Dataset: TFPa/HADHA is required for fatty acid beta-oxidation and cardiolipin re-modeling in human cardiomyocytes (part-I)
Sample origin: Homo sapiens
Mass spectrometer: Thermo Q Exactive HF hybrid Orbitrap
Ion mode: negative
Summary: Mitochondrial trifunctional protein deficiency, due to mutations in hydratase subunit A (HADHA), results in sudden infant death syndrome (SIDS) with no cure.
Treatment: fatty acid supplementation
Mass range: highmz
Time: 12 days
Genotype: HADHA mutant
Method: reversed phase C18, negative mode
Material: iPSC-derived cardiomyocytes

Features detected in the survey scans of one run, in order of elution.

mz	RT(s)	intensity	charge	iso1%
1439.014	302	1.1e5	1	89
1567.105	302	1.1e5	-	-
1454.022	302	1.0e5	1	88
1589.105	302	2.6e4	-	-
1412.994	302	2.6e4	-	-
1437.009	302	2.5e4	-	-
1262.818	302	2.5e4	-	-
1311.045	302	2.4e4	1	74
1576.051	303	1.0e5	-	-
1261.814	303	3.4e4	-	-
1602.064	303	2.2e4	1	152
1466.040	303	5.8e4	1	59
1629.103	303	4.6e4	-	-
1655.117	303	3.7e4	-	-
1593.108	303	3.2e4	-	-
1413.996	303	2.6e4	1	59
1552.032	303	1.1e5	1	104
1253.815	303	1.0e5	1	69
1607.105	303	5.2e4	-	-
1457.072	303	2.6e4	-	-
1503.023	303	2.5e4	-	-
1536.058	303	1.7e5	1	92
1563.083	303	3.0e4	1	69
1463.032	304	1.5e5	-	-
1472.071	304	1.1e5	1	100
1494.027	304	8.7e4	1	96
1613.095	304	3.4e4	1	70
1300.020	304	2.4e4	1	98
1510.089	304	1.2e5	1	108
1462.028	305	1.4e5	-	-
1430.026	305	4.0e4	1	109
1674.171	305	3.5e4	-	-
1929.905	305	2.9e4	1	149
1926.905	305	2.8e4	-	-
1560.630	306	9.2e4	2	183
1547.624	306	3.2e4	1	73
1578.109	306	1.5e5	-	-
1651.172	306	1.3e5	-	-
1632.152	306	1.3e5	1	87
1569.127	306	1.2e5	-	-
1488.043	306	1.1e5	-	-
1551.626	306	7.5e4	1	66
1518.088	306	6.9e4	1	103
1676.176	306	6.7e4	1	88
1460.071	306	6.1e4	1	64
1493.076	306	5.8e4	-	-
1619.152	306	5.5e4	-	-
1573.637	306	5.4e4	1	68
1569.637	306	4.5e4	1	87
1930.407	306	4.0e4	1	91
1690.166	306	3.9e4	1	135
1439.028	306	3.8e4	1	67
1564.633	306	3.7e4	1	71
1657.149	306	3.6e4	1	160
1933.411	306	3.4e4	2	158
1572.631	306	3.3e4	-	-
1977.425	306	3.3e4	1	132
1672.157	306	3.2e4	1	130
1328.051	306	3.1e4	1	93
1708.180	306	2.9e4	1	99
1346.062	306	2.5e4	1	94
1541.625	306	2.4e4	1	123
1594.641	306	2.4e4	1	60
1682.159	306	2.3e4	-	-
1667.173	306	2.1e4	-	-
1616.167	306	1.5e5	1	107
1536.111	306	9.0e4	-	-
1456.042	306	7.3e4	1	111
1528.116	306	5.4e4	1	36
1296.044	306	3.6e4	1	74
1322.061	306	3.6e4	-	-
1973.426	306	3.4e4	1	67
1931.910	306	3.4e4	1	77
1520.058	306	3.3e4	-	-
1576.634	306	3.2e4	1	66
1305.803	306	3.0e4	1	70
1585.637	306	2.5e4	1	132
1555.630	306	2.3e4	1	123
1683.177	307	4.4e4	1	123
1545.114	307	3.9e4	-	-
1644.129	307	2.6e4	1	102
1647.146	307	3.5e4	-	-
1415.011	307	2.7e4	-	-
1486.087	307	9.0e4	1	81
1894.290	307	3.2e4	-	-
1323.064	307	2.6e4	-	-
1641.146	307	2.2e4	-	-
1456.064	308	4.6e4	-	-
1564.107	308	1.9e5	1	95
1620.154	308	1.4e5	1	92
1895.294	308	3.1e4	1	62
1416.013	308	2.6e4	-	-
1459.091	308	2.5e4	-	-
1703.200	308	2.4e4	-	-
1516.067	308	1.0e5	1	42
1652.187	308	1.6e5	1	99
1630.138	308	1.4e5	1	80
1537.110	308	5.4e4	-	-
1792.227	308	3.1e4	1	127
1253.801	308	2.5e4	-	-
1716.182	308	2.4e4	1	90
1642.186	309	9.7e4	1	104
1662.196	309	1.1e5	-	-
1251.794	309	7.6e4	1	73
1553.128	309	5.3e4	-	-
1728.194	309	2.2e4	-	-
1660.191	310	1.8e5	1	104
1654.197	310	7.6e4	-	-
1663.196	310	5.5e4	-	-
1729.195	310	2.4e4	1	53
1648.161	310	1.4e5	1	85
1678.204	310	1.2e5	1	108
1646.175	310	1.1e5	1	101
1664.190	310	9.5e4	1	90
1655.173	310	3.7e4	-	-
1588.139	310	3.3e4	-	-
1704.192	310	3.0e4	-	-
1702.199	310	3.0e4	-	-
1294.030	310	2.7e4	1	93
1606.137	310	1.9e5	1	87
1638.184	310	1.5e5	1	67
1619.187	311	1.2e5	-	-
1593.173	311	6.7e4	-	-
1628.124	311	6.5e4	-	-
1670.132	311	2.6e4	1	83
1618.184	311	1.1e5	-	-
1592.171	311	6.6e4	-	-
1554.134	311	5.4e4	1	76
1705.181	311	2.9e4	1	74
1688.202	311	2.5e4	-	-
1594.183	311	1.7e5	1	82
1568.168	311	1.2e5	1	104
1544.137	311	3.1e4	-	-
1686.204	312	3.4e4	1	82
1614.113	312	3.3e4	-	-
1675.176	312	2.5e4	-	-
1700.189	312	2.2e4	-	-
1683.181	312	4.2e4	1	96
1255.790	312	3.5e4	1	79
1616.113	312	2.7e4	1	42
1464.901	312	5.9e4	1	79
1297.836	312	4.8e4	1	85
1536.048	312	4.5e4	-	-
1511.022	312	4.0e4	-	-
1276.019	313	1.3e5	1	94
1589.092	313	3.6e4	-	-
1510.026	313	2.6e4	-	-
1738.213	313	3.0e4	-	-
1562.074	314	1.8e5	1	93
1480.071	314	1.3e5	1	105
1438.025	314	1.0e5	1	95
1985.837	314	7.8e4	-	-
1436.096	314	6.0e4	1	115
1343.814	314	5.5e4	1	101
1751.722	314	5.4e4	-	-
1646.201	314	4.2e4	1	121
1747.221	314	3.7e4	-	-
1421.006	314	3.6e4	-	-
1502.075	314	2.8e4	-	-
1543.999	314	2.4e4	1	106
1260.022	314	1.3e5	-	-
1494.092	314	1.3e5	1	110
1396.012	314	1.2e5	-	-
1440.083	314	1.0e5	1	136
1370.977	314	8.4e4	1	77
1262.319	314	8.3e4	3	118
1995.413	314	6.9e4	-	-
1751.225	314	6.6e4	1	81
1715.677	314	6.5e4	2	255
1623.569	314	6.0e4	2	143
1426.028	314	5.5e4	-	-
1335.911	314	5.4e4	1	100
1754.762	314	4.8e4	-	-
1755.256	314	3.8e4	-	-
1399.013	315	1.4e5	1	51
1723.259	315	8.7e4	2	152
1989.871	315	5.2e4	2	149
1749.748	315	5.0e4	-	-
1628.118	315	4.9e4	-	-
1222.829	315	4.3e4	-	-
1391.518	315	4.2e4	-	-
1626.939	315	3.6e4	1	122
1719.226	315	1.7e5	2	156
1583.221	315	1.4e5	1	82
1627.614	315	6.9e4	-	-
1526.088	315	5.1e4	-	-
1251.794	315	4.5e4	-	-
1293.867	315	2.2e4	-	-
1721.232	315	1.3e5	-	-
1432.019	315	1.0e5	-	-
1986.832	315	1.0e5	-	-
1759.214	315	9.2e4	-	-
1239.809	315	7.0e4	-	-
1263.641	315	5.0e4	-	-
1445.093	315	5.0e4	-	-
1706.714	315	4.8e4	2	122
1246.855	315	4.3e4	-	-
1764.265	315	4.2e4	-	-
1508.194	315	3.1e4	-	-
1724.768	315	6.1e4	-	-
